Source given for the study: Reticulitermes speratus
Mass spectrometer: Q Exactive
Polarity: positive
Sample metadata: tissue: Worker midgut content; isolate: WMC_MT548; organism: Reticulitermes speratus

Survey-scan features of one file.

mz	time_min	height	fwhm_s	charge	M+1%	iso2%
258.8994	40.25	5.3e4	371	-	-	-
274.8732	40.25	3.6e4	51	-	-	-
635.5015	40.29	1.4e5	12	1	40	-
619.5274	40.29	5.7e4	12	-	-	-
343.1643	40.29	2.8e4	24	-	-	-
304.1886	40.29	2.6e4	12	-	-	-
622.6133	40.32	4.5e4	8	-	-	-
754.6557	40.32	4.1e4	28	-	-	-
1030.7770	40.32	2.7e4	17	-	-	-
854.7751	40.39	4.4e4	11	1	87	-
304.2717	40.39	2.9e4	25	-	-	-
755.6594	40.42	3.0e4	28	-	-	-
681.2534	40.42	2.6e4	39	-	-	-
801.6009	40.45	1.0e5	18	1	49	28
341.3046	40.45	9.2e4	11	1	31	-
339.2891	40.45	7.6e4	11	1	25	-
544.5304	40.45	6.3e4	9	-	-	-
220.9346	40.45	6.1e4	316	-	-	-
668.6183	40.45	5.2e4	9	-	-	-
713.5313	40.45	4.4e4	7	-	-	-
729.5054	40.45	4.0e4	9	-	-	-
818.6875	40.45	3.9e4	18	1	51	-
707.5138	40.45	3.6e4	9	-	-	-
705.5246	40.45	2.8e4	7	-	-	-
623.5604	40.48	5.2e4	11	1	45	-
828.7600	40.48	4.8e4	16	1	68	-
304.2336	40.48	4.1e4	17	-	-	-
533.8423	40.48	2.6e4	11	-	-	-
666.6037	40.51	1.0e5	14	-	-	-
643.5066	40.51	4.3e4	7	1	60	-
622.5776	40.51	4.0e4	9	-	-	-
785.6272	40.51	3.8e4	22	-	-	-
643.4492	40.51	2.9e4	28	-	-	-
668.5831	40.57	4.2e4	9	1	43	-
322.8681	40.59	3.9e4	163	-	-	-
320.2067	40.62	2.5e4	106	-	-	-
579.4775	40.65	3.6e4	11	-	-	-
684.6509	40.65	3.3e4	10	-	-	-
864.7298	40.65	3.0e4	40	-	-	-
304.2337	40.70	4.7e4	18	-	-	-
